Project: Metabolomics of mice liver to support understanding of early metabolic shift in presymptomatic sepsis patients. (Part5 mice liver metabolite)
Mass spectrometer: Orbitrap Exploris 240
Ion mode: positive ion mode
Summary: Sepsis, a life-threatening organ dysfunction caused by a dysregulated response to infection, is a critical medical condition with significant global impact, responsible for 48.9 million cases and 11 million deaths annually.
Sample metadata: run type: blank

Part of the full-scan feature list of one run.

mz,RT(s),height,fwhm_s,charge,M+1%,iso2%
308.280,552,5.6e5,8,-,-,-
787.813,552,5.3e5,11,2,77,-
709.334,552,5.3e5,11,1,41,-
427.267,552,5.1e5,5,-,-,-
326.378,552,4.3e5,3,-,-,-
291.253,553,1.3e6,8,1,17,-
787.982,553,8.3e5,8,-,-,-
352.306,553,5.3e5,9,-,-,-
335.279,553,4.8e5,9,-,-,-
709.134,553,4.4e5,9,-,-,-
273.185,554,1.4e6,4,1,18,-
746.510,554,8.5e5,10,-,-,-
746.774,554,5.3e5,9,-,-,-
834.215,554,4.9e5,16,-,-,-
746.668,554,8.9e5,10,-,-,-
834.274,554,8.0e5,7,-,-,-
746.720,554,8.0e5,5,1,48,-
709.235,554,7.8e5,8,-,-,-
834.156,554,6.9e5,7,-,-,-
788.037,554,6.9e5,9,-,-,-
709.285,554,5.3e5,12,-,-,-
834.450,554,5.2e5,7,-,-,-
834.570,554,4.7e5,6,-,-,-
87.080,555,2.8e7,17,-,-,-
73.065,555,7.4e6,56,-,-,-
399.235,555,3.6e6,5,1,23,-
394.280,555,1.1e6,5,1,20,-
746.562,555,1.1e6,5,-,-,-
787.870,555,7.9e5,7,3,90,-
788.149,555,5.5e5,16,1,67,-
297.204,556,4.5e7,4,1,16,2
257.211,556,2.6e7,4,1,16,1
275.222,556,1.8e7,4,1,16,2
571.418,556,2.3e6,3,1,35,-
183.174,556,2.3e6,4,1,11,-
313.178,556,2.1e6,5,1,18,-
359.243,556,2.0e6,5,1,17,-
292.248,556,1.2e6,3,1,16,-
709.385,556,7.6e5,4,-,-,-
746.404,556,6.2e5,8,-,-,-
834.392,556,5.8e5,9,1,27,-
886.541,556,5.7e5,6,-,-,-
709.485,556,5.7e5,5,-,-,-
95.085,556,5.1e5,4,-,-,-
579.404,556,5.1e5,3,-,-,-
886.417,556,4.7e5,7,-,-,-
709.535,556,4.7e5,3,1,65,-
318.244,556,4.3e5,4,-,-,-
460.294,556,3.4e6,4,1,25,-
380.337,556,3.3e6,4,1,23,-
487.231,556,1.2e6,4,1,22,-
465.249,556,1.1e6,4,1,27,-
363.311,556,7.2e5,4,-,-,-
109.101,556,4.5e5,5,-,-,-
742.929,556,4.5e5,6,-,-,-
251.201,557,3.6e6,4,1,18,-
268.227,557,9.7e5,4,1,17,-
191.179,557,8.8e5,4,-,-,-
87.080,558,2.9e7,8,-,-,-
373.306,559,6.0e5,4,1,20,-
424.363,561,4.2e6,4,1,27,4
504.320,561,3.3e6,4,1,25,-
429.319,561,6.6e5,3,1,25,-
387.274,561,6.0e5,9,1,22,-
531.257,561,5.5e5,3,1,27,-
247.227,563,4.4e5,6,-,-,-
101.096,564,5.4e6,12,-,-,-
381.298,565,5.4e6,11,1,24,-
468.390,565,4.2e6,4,1,28,5
359.316,565,3.4e6,11,1,25,-
427.267,565,2.7e6,7,1,21,-
422.311,565,1.6e6,5,1,26,-
548.346,565,1.6e6,4,1,27,-
405.285,565,7.0e5,5,1,23,-
101.096,566,5.4e6,9,-,-,-
397.272,566,5.8e5,11,-,-,-
271.190,566,4.4e5,4,-,-,-
371.327,567,1.2e6,4,1,22,-
341.305,567,1.0e6,11,1,22,-
376.342,567,1.0e6,11,-,-,-
697.432,567,4.5e5,5,2,70,-
675.419,568,6.5e5,5,2,75,-
512.416,569,2.7e6,4,1,30,6
592.373,569,1.2e6,4,1,32,-
653.406,569,9.1e5,7,2,74,-
631.393,570,1.3e6,5,2,60,-
609.380,570,1.5e6,7,2,77,-
87.080,571,2.7e7,9,-,-,-
258.243,571,1.3e6,6,1,15,-
587.366,572,2.0e6,6,2,72,-
565.353,572,2.2e6,8,2,72,-
556.442,572,1.6e6,4,1,31,-
636.399,572,1.1e6,4,1,30,-
247.227,573,2.5e6,4,1,18,-
543.340,573,2.4e6,8,2,68,-
403.233,573,2.3e6,4,1,20,-
107.070,573,1.1e6,5,-,-,-
425.215,573,1.0e6,4,1,24,-
329.160,573,8.0e5,4,-,-,-
521.327,574,2.5e6,9,2,53,-
101.096,575,5.4e6,10,-,-,-
499.314,575,2.1e6,9,2,65,-
291.253,575,8.9e5,4,-,-,-
680.425,575,8.0e5,4,1,36,-
600.468,575,6.7e5,4,1,28,-
87.080,576,2.8e7,12,-,-,-
284.331,576,6.3e5,6,1,19,-
477.301,576,1.7e6,9,2,54,-
330.337,576,6.1e5,4,1,22,-
936.568,576,4.8e5,9,1,70,-
325.199,577,2.1e6,5,1,18,-
285.206,577,1.6e6,3,1,19,-
455.288,577,1.1e6,9,2,53,-
892.542,577,8.0e5,8,1,52,21
724.451,577,5.0e5,4,1,39,-
87.083,577,4.6e5,3,-,-,-
848.516,578,1.1e6,9,1,51,16
433.274,578,4.3e5,9,2,64,-
427.267,579,2.6e6,5,1,23,-
804.489,579,1.4e6,8,1,52,17
97.076,579,1.2e6,408,-,-,-
422.311,579,1.1e6,6,1,24,-
405.285,579,8.7e5,6,1,18,-
375.290,579,4.8e5,4,2,42,-
760.463,580,1.3e6,9,1,51,13
287.222,581,1.9e7,7,1,17,2
245.175,581,5.6e6,4,1,15,-
309.204,581,1.9e6,7,1,17,-
203.128,581,1.6e6,4,1,12,-
217.143,581,1.5e6,4,1,13,-
185.117,581,9.9e5,5,-,-,-
231.159,581,7.8e5,5,-,-,-
318.264,581,5.3e5,7,-,-,-
87.080,581,2.8e7,4,-,-,-
716.437,581,1.3e6,9,1,42,15
111.117,582,2.8e6,2,-,-,-
672.411,582,1.1e6,9,1,41,11
628.384,583,7.7e5,9,1,44,-
199.169,584,2.1e7,4,1,13,1
111.117,584,1.0e7,3,1,8,-
304.248,584,7.0e6,4,1,16,2
87.080,585,2.6e7,3,-,-,-
584.358,585,5.5e5,10,-,-,-
372.347,585,4.3e5,5,-,-,-
101.096,586,5.3e6,4,-,-,-
73.065,589,6.5e6,8,-,-,-
343.332,594,6.7e5,4,1,23,-
73.065,597,6.6e6,7,-,-,-
463.131,599,8.3e5,4,1,45,28
402.358,602,1.9e6,4,1,27,-
272.258,603,1.4e6,4,1,16,-
72.081,606,4.5e6,13,-,-,-
101.096,608,5.1e6,7,-,-,-
228.232,609,1.0e6,5,1,16,-
72.081,610,5.0e6,5,-,-,-
299.258,612,7.8e5,11,1,21,-
313.274,612,5.0e5,11,1,19,-
73.065,612,6.6e6,15,-,-,-
73.065,614,6.1e6,4,-,-,-
101.096,615,5.1e6,6,-,-,-
261.242,616,5.3e5,5,1,19,-
72.081,616,4.9e6,15,-,-,-
251.047,617,6.4e6,4,1,14,1
363.172,617,7.5e5,4,1,21,-
364.342,627,5.3e5,5,1,23,-
471.236,627,4.6e5,5,1,25,-
228.232,631,4.6e5,5,1,16,-
72.081,635,4.2e6,18,-,-,-
600.468,635,4.8e5,7,-,-,-
488.325,635,7.9e5,4,1,28,-
408.368,635,6.4e5,5,1,24,-
556.442,636,6.0e5,5,-,-,-
512.416,638,5.6e5,11,-,-,-
172.133,639,9.1e5,6,-,-,-
194.115,639,6.9e5,6,-,-,-
87.080,641,2.6e7,3,-,-,-
101.096,642,5.3e6,20,-,-,-
452.394,643,7.7e5,5,1,27,-
532.351,643,6.7e5,5,1,26,-
661.411,648,5.0e5,6,2,88,-
72.081,649,4.5e6,16,-,-,-
639.398,649,6.7e5,5,2,73,-
496.421,650,7.1e5,5,1,32,-
101.096,651,5.3e6,18,-,-,-
617.385,651,8.4e5,5,2,69,-
468.389,651,5.2e5,6,1,28,-
595.371,653,9.3e5,6,2,66,-
573.358,655,9.4e5,7,2,71,-
87.080,656,2.6e7,3,-,-,-
551.345,657,9.1e5,5,2,60,-
399.359,657,4.8e5,5,1,28,-
73.065,659,6.6e6,14,-,-,-
529.332,659,8.4e5,6,2,58,-
507.319,661,5.9e5,6,2,65,-
485.811,662,2.2e7,2,-,-,-
503.822,662,8.5e6,2,-,-,-
470.812,662,3.8e6,2,-,-,-
481.817,662,3.3e6,3,-,-,-
294.920,662,3.0e6,2,-,-,-
308.900,662,5.4e5,3,-,-,-
502.838,662,5.0e5,3,-,-,-
368.425,662,4.5e5,60,1,28,-
73.065,662,6.6e6,18,-,-,-
507.793,662,8.5e5,2,-,-,-
521.773,662,7.8e5,2,-,-,-
688.521,662,4.5e5,5,1,29,-
253.214,663,5.3e5,5,-,-,-
644.494,664,6.2e5,5,1,38,-
72.081,665,4.3e6,36,-,-,-
600.468,666,8.2e5,5,1,34,-
391.284,666,3.1e6,12,1,27,4
101.096,667,5.2e6,22,-,-,-
556.442,667,9.5e5,5,1,33,9
413.266,668,1.0e6,11,-,-,-
512.416,669,1.1e6,5,1,28,-
683.293,669,6.6e5,107,-,-,-
468.389,671,1.2e6,5,1,27,-
820.500,671,4.5e5,6,1,51,-
275.258,671,2.1e6,5,1,16,-
654.332,672,1.9e6,5,1,37,7
424.363,672,1.3e6,5,1,31,7
380.337,673,9.2e5,5,1,21,-
363.311,673,5.9e5,5,1,23,-
336.311,673,6.1e5,5,1,20,-
776.473,673,4.4e5,5,1,50,-
319.284,674,8.9e5,5,1,20,-
677.335,677,1.5e6,111,-,-,-
660.308,677,9.0e5,110,-,-,-
682.290,682,2.2e6,74,-,-,-
698.264,682,9.9e5,80,1,31,-
678.338,682,4.7e5,101,-,-,-
87.080,686,2.8e7,23,1,0,-
702.536,687,4.4e5,9,1,38,-
658.510,688,5.9e5,9,1,40,-
614.484,691,8.0e5,8,1,35,-
553.407,691,5.0e5,23,-,-,-
101.096,693,5.1e6,5,-,-,-
570.458,693,8.7e5,8,1,38,-
526.431,694,8.7e5,9,1,32,-
73.065,696,6.6e6,22,-,-,-
482.405,696,8.4e5,8,1,29,-
438.379,698,6.2e5,9,-,-,-
255.232,699,4.3e5,7,1,22,-
315.253,700,4.4e5,6,1,23,-
371.316,704,1.2e6,13,1,24,-
554.176,705,4.8e5,5,1,56,33
87.080,707,2.7e7,23,-,-,-
101.096,707,5.2e6,30,-,-,-
658.510,707,5.0e5,9,1,40,-
73.065,708,6.5e6,11,-,-,-
614.484,710,7.0e5,7,-,-,-
430.389,710,7.3e5,6,1,29,-
570.458,712,8.2e5,8,1,30,-
73.065,718,6.3e6,5,-,-,-
72.081,723,4.3e6,29,-,-,-
101.096,728,5.0e6,3,-,-,-
256.263,731,4.2e6,6,1,17,-
278.245,731,8.8e5,5,1,19,-
87.080,732,2.7e7,24,-,-,-
73.065,732,6.0e6,4,-,-,-
101.096,733,5.4e6,7,-,-,-
73.065,733,6.3e6,12,-,-,-
73.065,747,6.4e6,9,-,-,-
101.096,747,5.1e6,11,-,-,-
101.096,750,5.2e6,9,-,-,-
87.080,752,2.6e7,11,-,-,-
72.081,755,4.2e6,10,-,-,-
101.096,760,5.0e6,5,-,-,-
87.080,761,2.6e7,7,-,-,-
87.080,766,2.7e7,3,-,-,-
72.081,767,4.6e6,53,-,-,-
540.447,770,4.3e5,13,1,35,-
101.096,776,5.2e6,13,-,-,-
282.279,776,1.2e6,7,1,19,-
87.080,780,2.7e7,11,-,-,-
331.284,781,3.1e6,6,1,22,-
369.240,781,5.6e5,7,1,23,-
353.266,782,5.7e6,6,1,21,2
313.274,782,1.6e6,7,1,19,-
348.311,782,6.1e5,7,1,22,-
73.065,782,6.6e6,9,-,-,-
87.080,783,2.7e7,15,-,-,-
87.082,790,5.2e5,4,-,-,-
73.065,797,6.3e6,10,-,-,-
73.065,802,5.8e6,5,-,-,-
101.096,806,5.1e6,18,-,-,-
73.065,808,6.2e6,11,-,-,-
485.811,812,1.2e7,3,-,-,-
503.822,812,6.9e6,3,-,-,-
163.977,812,1.1e6,3,-,-,-
294.920,812,1.1e6,3,-,-,-
507.793,812,7.8e5,3,-,-,-
481.817,812,6.0e5,3,-,-,-
521.772,812,4.9e5,5,-,-,-
101.096,813,5.1e6,5,-,-,-
72.081,818,4.3e6,18,-,-,-
73.065,820,6.1e6,3,-,-,-
101.096,820,5.1e6,8,-,-,-
73.065,822,6.1e6,4,-,-,-
101.096,828,5.0e6,3,-,-,-
101.096,830,5.0e6,3,-,-,-
72.081,834,4.8e6,28,-,-,-
101.096,838,5.1e6,6,-,-,-
87.080,841,2.7e7,25,-,-,-
654.259,848,5.9e5,43,-,-,-
73.065,849,6.5e6,28,-,-,-
101.096,850,5.3e6,13,-,-,-
72.081,859,4.1e6,4,-,-,-
87.080,862,2.6e7,12,-,-,-
101.096,866,5.2e6,14,-,-,-
72.081,868,4.8e6,9,-,-,-
485.811,870,1.6e6,3,-,-,-
503.822,870,8.8e5,3,-,-,-
471.795,870,4.5e5,5,-,-,-
294.920,870,4.5e5,3,-,-,-
470.812,870,4.3e5,6,-,-,-
101.096,872,4.9e6,4,-,-,-
101.096,874,5.2e6,13,-,-,-
87.080,876,2.6e7,18,-,-,-
73.065,876,6.3e6,9,-,-,-
313.330,878,5.9e5,14,-,-,-
73.065,880,6.1e6,9,-,-,-
312.326,880,2.9e6,15,-,-,-
72.081,882,4.7e6,30,-,-,-
101.096,893,5.1e6,9,-,-,-
101.096,899,5.3e6,5,-,-,-
